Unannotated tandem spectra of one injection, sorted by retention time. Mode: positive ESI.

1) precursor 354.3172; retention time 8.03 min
75.022,13.1 125.094,14.7 165.096,19.2
165.123,14.7 181.156,9.0 187.149,7.9
189.162,11.7 230.139,7.7 231.141,12.6
259.077,11.7 293.173,6.3 295.301,11.3
307.264,22.4 308.253,6.3 313.317,5.0
325.234,9.3 329.281,8.6 331.301,51.5
332.310,16.0 337.163,8.6 349.306,11.7
354.317,100.0

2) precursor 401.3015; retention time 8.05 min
131.987,6.5 159.114,7.1 176.993,7.9
201.125,5.3 205.060,3.9 235.116,5.8
256.124,4.4 267.123,5.1 282.288,4.1
296.288,3.5 327.213,5.5 343.286,3.6
353.214,6.8 358.195,7.3 360.166,5.2
381.122,5.0 383.331,4.2 384.345,4.7
385.215,3.9 399.271,4.3 399.318,20.3
401.301,100.0

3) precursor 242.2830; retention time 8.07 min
215.201,13.1 219.862,5.8 223.202,5.1
242.286,100.0

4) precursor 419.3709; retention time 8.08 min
133.085,41.0 195.126,68.0 197.003,25.0
203.019,13.0 216.110,9.5 269.047,22.0
285.279,20.5 293.923,9.0 294.130,17.0
314.209,14.5 321.151,14.5 333.159,15.0
373.294,20.0 375.212,37.5 377.281,24.0
380.213,33.5 391.256,18.0 401.365,18.0
403.346,16.0 419.376,100.0

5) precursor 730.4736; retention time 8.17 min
95.086,15.8 101.066,17.8 158.118,13.6
177.113,20.0 186.131,16.3 190.107,18.3
206.117,19.8 243.135,18.0 268.089,14.8
309.212,16.8 331.259,14.6 333.193,28.6
339.261,17.5 353.254,14.1 381.237,15.3
401.332,19.5 413.287,19.0 435.224,13.8
474.243,14.3 650.415,16.1 664.944,21.5
730.483,100.0

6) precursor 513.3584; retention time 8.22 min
148.059,25.5 173.155,23.5 207.135,22.8
233.181,24.7 257.245,100.0 266.240,78.9
270.239,42.4 284.259,33.3 297.232,20.8
333.182,29.4 355.260,55.3 371.300,26.3
413.834,23.1 472.365,23.9 494.459,68.7
495.453,31.4 497.384,22.8 510.354,42.8
510.397,31.8 511.055,29.8 511.296,35.3
511.352,39.6

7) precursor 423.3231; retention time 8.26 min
100.071,3.2 153.051,8.8 162.134,7.7
177.130,8.5 183.118,6.7 187.144,4.1
207.186,6.6 209.079,5.6 221.193,5.3
229.195,4.6 233.191,4.8 235.203,5.0
267.164,6.8 269.091,6.9 315.011,3.4
333.197,5.9 337.087,3.4 385.218,5.8
407.365,8.9 408.384,4.5 421.228,7.4
423.320,100.0

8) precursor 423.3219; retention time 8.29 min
81.070,32.5 95.087,31.5 97.104,25.9
109.102,24.1 149.069,25.2 149.132,25.9
159.112,23.8 180.993,25.2 189.161,29.0
194.117,18.9 196.139,26.9 210.186,19.6
221.060,20.3 241.217,20.6 253.198,19.6
255.235,20.6 275.248,18.5 283.253,21.3
401.194,25.2 407.364,20.3 421.253,19.6
423.318,100.0

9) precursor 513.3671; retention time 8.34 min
81.032,18.0 89.057,21.4 115.112,65.4
117.090,62.0 133.085,46.2 173.152,100.0
174.154,12.6 175.133,32.3 177.114,19.4
185.133,12.5 214.156,32.8 231.194,40.0
233.175,26.8 239.148,10.4 255.154,10.8
289.236,14.1 347.278,10.6 429.281,18.2
445.313,14.8 510.343,17.7 510.846,36.8
511.350,28.4

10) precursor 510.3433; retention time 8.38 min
81.072,23.3 85.102,31.6 115.111,37.5
116.112,36.5 117.093,35.5 123.041,21.6
141.065,24.9 141.125,20.9 173.085,29.2
173.152,56.2 177.116,48.5 193.125,26.6
228.156,30.9 229.199,19.9 233.188,30.2
283.236,23.6 285.204,24.3 289.149,22.9
358.780,22.6 477.445,25.2 508.477,27.2
510.340,100.0

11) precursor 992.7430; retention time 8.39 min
97.104,53.7 111.114,75.8 133.087,100.0
175.099,50.5 201.161,76.9 204.087,56.8
217.839,62.1 233.842,54.7 237.164,60.0
247.172,52.6 253.289,66.3 271.066,55.8
299.206,49.5 307.239,73.7 355.228,66.3
399.234,50.5 517.314,56.8 527.403,50.5
535.349,77.9 535.380,52.6 607.437,54.7
957.377,51.6

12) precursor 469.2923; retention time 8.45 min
101.096,13.1 111.116,19.8 173.168,33.2
200.214,22.6 209.084,13.7 213.150,23.8
214.155,15.9 223.053,15.2 272.243,13.4
342.266,21.0 349.311,16.5 407.358,25.9
413.257,23.8 417.252,18.6 430.218,13.4
431.397,15.6 451.387,15.9 453.375,22.6
466.365,31.4 467.279,19.5 467.465,21.9
469.296,100.0

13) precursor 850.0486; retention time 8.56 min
319.933,4.0 431.943,4.5 543.966,4.1
563.972,4.7 655.972,4.3 675.980,12.5
807.998,100.0 809.006,14.8 810.014,3.3
850.049,39.8

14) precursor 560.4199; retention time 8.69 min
99.081,5.0 101.096,7.5 115.076,12.7
115.112,74.5 116.116,7.1 117.091,100.0
118.096,4.5 157.121,3.4 173.153,81.2
174.156,9.0 175.132,96.9 176.136,11.7
231.196,9.9 233.175,58.6 234.178,10.4
291.216,22.7 292.217,3.6 349.260,12.4
350.263,3.1 367.264,3.2 407.299,7.8
425.311,3.7

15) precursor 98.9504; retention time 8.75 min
98.073,59.8 98.950,34.2 99.056,100.0
99.114,3.9

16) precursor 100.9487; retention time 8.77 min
100.075,74.8 100.106,15.1 100.951,26.8
101.073,100.0 101.118,4.3

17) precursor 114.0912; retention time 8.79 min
96.074,21.0 114.091,100.0

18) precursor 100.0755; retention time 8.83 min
100.040,53.7 100.074,100.0

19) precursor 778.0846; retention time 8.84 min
157.120,5.6 175.133,12.2 187.113,4.6
225.926,7.4 233.174,7.0 233.986,5.5
251.184,5.1 291.209,4.8 297.938,6.6
307.973,5.3 313.198,6.0 409.955,7.0
429.955,12.7 449.962,9.8 541.977,12.6
561.979,5.7 581.987,5.7 693.992,100.0
694.995,11.9 695.992,4.7 736.043,38.6
778.090,37.0

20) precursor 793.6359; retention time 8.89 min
115.075,4.9 115.112,5.3 117.091,23.7
127.106,3.7 145.121,100.0 146.106,3.2
146.128,8.3 173.124,4.0 175.134,19.3
176.139,3.3 217.182,9.4 227.209,3.6
233.175,10.5 234.178,4.0 289.240,18.6
290.242,4.1 291.214,7.2 292.246,3.6
407.296,3.2 433.360,4.5 505.403,3.7

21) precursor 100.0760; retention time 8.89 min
100.077,100.0 100.112,29.0

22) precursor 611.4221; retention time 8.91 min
115.107,10.4 117.089,8.1 157.118,5.3
167.106,5.8 173.153,28.8 174.160,4.9
175.124,7.1 227.873,5.1 243.215,4.9
263.243,7.8 281.246,4.9 325.280,5.8
369.349,8.6 370.350,6.2 485.936,5.7
487.320,5.5 501.339,5.4 555.425,5.4
608.500,9.7 609.485,6.1 609.534,7.1
611.422,100.0

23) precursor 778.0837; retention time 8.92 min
87.044,5.1 203.123,4.5 225.937,4.5
233.175,4.1 237.952,4.3 238.962,4.2
243.939,4.5 245.946,4.4 274.994,5.3
297.929,7.1 298.915,4.2 329.985,4.1
409.947,6.3 469.957,8.5 561.960,4.7
693.998,100.0 695.007,10.5 736.045,27.4
737.048,10.8 775.592,7.4 776.577,4.3
778.091,44.3

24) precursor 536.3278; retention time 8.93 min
111.115,29.6 117.092,53.3 125.130,41.3
135.114,28.3 175.130,42.5 209.115,28.3
223.062,40.8 233.169,57.5 234.146,28.3
238.245,24.2 242.254,27.5 253.047,70.8
309.099,60.4 310.145,25.0 311.254,50.0
365.167,54.2 408.799,33.3 421.236,65.0
465.251,26.2 477.297,100.0 478.312,36.7
536.325,43.8

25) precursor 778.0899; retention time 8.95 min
100.077,4.5 101.064,5.9 101.100,5.4
115.076,7.3 171.133,8.4 172.146,5.6
246.942,4.9 288.180,6.1 297.928,10.1
318.920,6.1 365.168,5.1 377.205,5.5
412.011,4.6 417.313,4.9 429.948,5.3
449.962,6.9 521.959,5.4 561.963,7.2
693.991,100.0 694.998,12.9 736.042,45.8
778.089,66.9

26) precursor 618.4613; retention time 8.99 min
99.083,4.3 101.095,11.5 115.076,12.0
115.112,80.2 116.116,3.8 117.090,86.7
118.094,4.1 159.136,4.2 173.117,4.7
173.154,100.0 174.158,10.5 175.132,77.2
176.135,8.2 231.194,22.9 233.174,53.5
234.177,7.2 291.217,23.8 292.212,4.7
309.224,4.4 349.257,8.0 367.271,4.7
407.302,7.4

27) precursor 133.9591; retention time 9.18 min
105.956,10.3 122.965,8.1 123.964,100.0
124.969,15.6 133.963,12.7

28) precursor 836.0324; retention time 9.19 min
81.033,14.2 93.065,13.7 101.095,14.2
115.113,52.3 117.090,37.0 145.081,14.6
159.135,16.8 173.152,30.6 174.157,13.7
175.127,25.3 233.172,38.1 246.909,14.9
255.226,18.8 272.178,14.6 291.224,15.7
341.231,13.3 348.096,18.0 429.283,24.6
563.371,29.9 677.413,14.4 807.987,44.3
836.027,100.0

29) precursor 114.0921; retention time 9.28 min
114.063,2.1 114.093,100.0

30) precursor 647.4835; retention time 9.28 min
99.081,4.3 101.096,10.5 115.075,12.7
115.112,64.8 116.115,6.4 117.091,96.7
118.096,3.6 157.123,4.1 159.139,3.8
173.154,100.0 174.157,11.0 175.133,75.2
176.136,6.5 177.146,3.4 231.196,14.4
233.175,53.7 234.179,8.1 291.216,24.5
349.260,13.1 350.258,3.3 407.298,6.3
465.345,4.6

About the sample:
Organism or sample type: Homo sapiens
MS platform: maXis
Preparation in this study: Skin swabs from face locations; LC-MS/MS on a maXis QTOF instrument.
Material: facial skin swab
Time: day 14, 88 hours after use
Treatment: Colgate facial cleanser
Data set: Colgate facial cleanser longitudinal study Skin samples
